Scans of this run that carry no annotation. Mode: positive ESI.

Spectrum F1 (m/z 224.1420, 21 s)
182.962:5 169.905:4 167.913:11 167.065:2 166.060:11 165.915:4 165.056:100 153.914:5 147.047:2 141.956:2 141.934:3 138.972:3 136.933:2 121.066:30 119.051:4 101.953:3 97.970:8 93.070:32 91.053:2 79.054:8 60.082:3 58.065:4

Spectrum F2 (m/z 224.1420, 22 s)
185.903:3 182.963:4 169.907:2 167.914:13 167.902:2 166.061:10 165.914:3 165.056:100 153.914:5 141.960:7 138.972:4 136.933:2 122.069:2 121.065:31 119.051:3 101.950:3 97.970:9 94.075:5 93.071:39 91.057:2 79.054:5 58.066:4

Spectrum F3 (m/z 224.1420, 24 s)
190.932:2 185.902:3 182.964:3 169.904:2 167.913:13 166.060:11 165.911:6 165.055:100 162.924:2 153.913:5 141.960:3 138.974:3 137.965:3 136.930:2 121.066:26 119.051:4 113.966:2 97.969:6 93.071:34 91.056:4 79.055:6 60.082:4

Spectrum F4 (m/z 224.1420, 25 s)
185.900:4 182.962:4 169.907:4 168.950:3 167.914:7 166.059:12 165.910:3 165.055:100 153.914:6 141.961:7 138.972:4 136.929:3 121.066:25 119.048:3 113.967:3 101.950:5 97.969:7 93.071:30 79.056:5 79.048:5 60.081:6 58.065:3

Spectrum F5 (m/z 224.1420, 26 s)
185.900:2 182.961:4 169.906:4 167.912:13 166.060:10 165.913:5 165.055:100 153.915:5 141.959:4 141.939:3 137.962:3 136.931:2 121.065:29 119.049:2 101.952:5 97.969:7 94.073:2 93.070:28 91.055:4 79.054:9 60.081:3 58.066:4

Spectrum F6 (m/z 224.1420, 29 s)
194.936:2 185.902:1 183.923:6 167.911:2 166.059:11 165.915:1 165.056:100 153.912:21 147.046:2 141.960:2 137.967:2 122.069:2 121.066:26 119.051:5 101.950:2 97.968:3 94.075:2 93.070:32 91.056:3 79.055:8 60.082:3 58.066:3

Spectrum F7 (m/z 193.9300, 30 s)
193.932:6 175.921:11 170.918:1 155.975:4 153.913:3 152.904:5 151.097:1 139.068:2 138.067:29 136.932:20 136.048:10 135.045:100 134.893:3 118.919:2 114.948:2 113.965:24 110.072:1 107.049:3 98.989:1 72.938:7 60.081:2 58.066:2

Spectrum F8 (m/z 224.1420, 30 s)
194.938:10 193.931:5 184.924:3 183.924:26 175.921:5 171.923:5 166.058:7 165.056:73 154.912:4 153.912:100 152.905:5 141.961:6 141.936:3 138.972:2 137.967:3 136.934:3 121.066:18 119.049:3 101.951:3 97.969:12 93.071:17 79.055:5

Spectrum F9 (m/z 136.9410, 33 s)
134.899:1 121.030:2 118.026:2 111.063:1 110.064:1 109.972:2 108.076:1 99.970:1 99.960:2 98.985:87 98.962:100 97.989:1 97.969:4 96.961:7 95.975:1 84.944:1 83.062:1 81.072:3 80.974:12 67.053:2 57.934:1 56.962:1

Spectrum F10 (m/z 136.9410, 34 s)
125.974:1 116.971:6 114.974:2 110.069:1 110.058:2 109.972:1 99.978:1 99.969:4 99.960:2 98.985:100 98.962:86 97.996:1 97.963:1 96.966:4 96.959:5 95.051:2 92.966:2 91.962:3 81.954:1 80.973:15 57.934:3 56.963:2

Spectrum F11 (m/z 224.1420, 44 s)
194.939:5 193.930:2 185.904:1 183.923:9 171.923:2 167.063:1 166.059:11 165.056:100 153.912:34 152.903:2 122.069:3 121.066:31 119.051:4 97.970:1 94.074:3 93.071:32 91.054:2 79.054:7 60.081:3 58.066:4

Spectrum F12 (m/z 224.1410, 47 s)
194.937:11 193.932:3 185.903:4 183.922:29 182.961:2 171.923:5 169.906:2 167.913:3 166.059:5 165.055:72 154.915:3 153.912:100 152.905:5 141.960:3 121.066:22 119.051:2 97.969:4 93.071:25 91.052:2 79.055:5 60.082:3 58.066:2

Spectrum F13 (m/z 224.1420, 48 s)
194.938:11 193.931:3 185.903:5 183.923:25 175.922:3 171.924:4 168.947:3 166.060:6 165.913:4 165.055:91 154.912:4 153.912:100 152.904:5 137.969:3 121.065:27 119.049:3 101.952:3 97.969:6 94.073:3 93.070:28 79.055:5 60.081:3

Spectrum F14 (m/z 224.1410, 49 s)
194.938:12 185.903:5 183.922:25 175.920:4 171.922:7 169.906:3 167.915:6 166.058:8 165.914:4 165.055:83 154.914:3 153.912:100 152.906:5 141.962:3 138.973:3 121.065:32 119.050:5 97.970:7 94.073:3 93.070:26 79.055:5 60.080:3

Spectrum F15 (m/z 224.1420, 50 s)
194.940:10 193.930:3 185.902:7 183.923:27 181.907:2 175.920:3 171.921:4 169.905:2 167.912:5 166.059:9 165.914:3 165.056:100 154.912:3 153.912:95 152.906:4 141.959:3 122.071:4 121.066:23 97.970:6 93.070:30 79.055:9 58.068:3

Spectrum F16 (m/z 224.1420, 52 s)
194.938:11 185.903:7 183.922:20 171.924:3 169.910:3 167.913:4 166.060:8 165.913:5 165.055:100 153.913:90 141.935:3 138.973:4 137.965:3 121.066:26 119.050:5 113.964:3 101.950:3 97.970:6 93.071:30 91.054:4 79.054:8 58.065:4

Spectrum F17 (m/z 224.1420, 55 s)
194.938:5 185.902:4 183.923:19 182.961:6 171.924:4 168.947:3 167.912:6 166.060:8 165.909:4 165.055:100 153.912:64 141.959:7 138.972:4 121.065:28 119.050:3 101.951:3 97.970:10 94.075:3 93.070:30 91.055:3 79.054:8 60.081:3

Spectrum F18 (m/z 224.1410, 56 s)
194.938:8 185.904:3 183.921:15 182.962:4 171.917:3 167.913:6 166.059:13 165.915:4 165.055:100 153.912:62 152.902:3 141.959:5 138.969:4 121.066:35 119.050:6 103.055:3 101.948:3 97.969:11 93.071:29 79.054:9 60.080:3 58.066:3

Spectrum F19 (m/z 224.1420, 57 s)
194.940:6 185.904:6 183.922:10 169.909:5 167.913:7 166.059:10 165.912:5 165.056:100 153.913:48 149.904:3 141.960:5 137.966:4 122.067:2 121.066:29 119.051:5 101.950:3 97.969:10 94.074:3 93.071:32 91.055:3 79.055:10 60.082:3

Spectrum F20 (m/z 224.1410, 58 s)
194.938:5 185.907:2 183.923:13 182.962:6 169.909:4 167.914:6 166.058:9 165.911:5 165.056:100 153.913:42 149.910:2 141.958:7 138.970:4 137.966:2 122.069:2 121.065:31 119.050:4 97.969:11 94.074:4 93.071:32 91.057:3 79.055:8

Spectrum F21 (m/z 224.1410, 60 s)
194.938:3 185.902:6 183.922:11 182.963:3 169.906:4 167.913:9 166.059:10 165.912:6 165.055:100 153.912:39 141.958:6 141.938:4 138.972:4 137.965:3 122.070:3 121.065:30 119.050:6 97.970:9 94.075:3 93.070:34 79.055:7 58.066:4

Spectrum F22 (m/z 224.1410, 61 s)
190.933:3 185.905:4 183.925:7 182.965:3 171.921:2 169.910:2 167.913:7 166.057:13 165.913:5 165.056:100 153.913:27 141.959:3 141.937:3 138.972:3 121.065:24 119.051:3 101.950:2 97.969:11 93.071:31 91.054:3 79.055:10 58.065:3

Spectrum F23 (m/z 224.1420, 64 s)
194.938:3 183.924:4 182.963:5 171.927:2 167.914:9 166.059:7 165.912:5 165.056:100 153.911:17 149.901:2 141.959:6 138.973:4 136.932:2 121.066:29 119.049:2 101.950:4 97.970:11 94.075:2 93.071:31 91.055:3 79.055:9 60.081:3

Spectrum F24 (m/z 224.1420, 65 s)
185.904:4 183.922:5 169.909:2 167.913:8 166.056:6 165.917:6 165.055:100 153.912:19 141.962:5 141.937:3 138.973:2 122.070:5 121.066:30 119.050:5 101.951:3 97.970:10 94.073:2 93.071:30 91.055:2 79.055:7 60.082:5 58.066:3

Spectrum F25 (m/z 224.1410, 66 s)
185.907:3 183.935:3 183.923:3 182.963:3 167.913:7 166.059:7 165.913:6 165.056:100 153.912:17 149.904:3 141.957:8 141.936:2 137.965:3 122.072:3 121.067:26 119.049:5 101.950:5 99.969:4 97.969:10 93.071:29 91.053:2 79.054:5

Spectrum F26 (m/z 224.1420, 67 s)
193.928:2 185.901:3 183.922:4 169.903:2 167.913:7 166.058:12 165.909:3 165.055:100 153.913:16 141.958:5 138.970:3 137.965:3 122.071:3 121.066:33 119.051:4 101.952:2 97.969:11 94.073:2 93.071:26 91.053:3 79.055:7 60.081:2

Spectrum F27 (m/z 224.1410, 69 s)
185.904:4 183.923:3 182.964:4 169.907:2 167.912:7 166.058:8 165.912:5 165.056:100 153.922:3 153.912:8 141.958:6 122.072:4 121.066:24 119.049:2 113.964:3 101.949:4 97.969:9 94.075:4 93.071:30 79.055:6 77.035:2 58.065:2

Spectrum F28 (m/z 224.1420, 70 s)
185.901:5 182.964:3 169.907:2 168.949:3 167.914:8 166.059:10 165.912:5 165.056:100 153.913:14 141.961:5 141.936:4 138.969:2 137.966:6 122.071:3 121.065:30 119.052:4 101.950:4 97.969:11 93.070:32 91.058:2 79.055:12 58.066:4

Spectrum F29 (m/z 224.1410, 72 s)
193.928:2 185.899:3 182.962:2 169.905:4 167.912:9 166.059:14 165.913:3 165.056:100 153.923:2 153.911:6 141.961:5 141.935:2 137.965:2 121.066:27 119.050:4 113.962:2 101.950:4 97.969:7 93.070:34 91.056:4 79.055:7 58.066:5

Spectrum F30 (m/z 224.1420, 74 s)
182.963:4 167.910:5 166.058:9 165.912:4 165.056:100 153.912:9 142.980:3 141.960:9 141.938:3 138.973:3 137.965:3 122.069:3 121.066:33 119.050:4 101.951:5 97.970:12 94.073:3 93.071:30 91.054:3 79.055:5 60.081:3 58.065:4

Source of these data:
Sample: run type: blank
Project: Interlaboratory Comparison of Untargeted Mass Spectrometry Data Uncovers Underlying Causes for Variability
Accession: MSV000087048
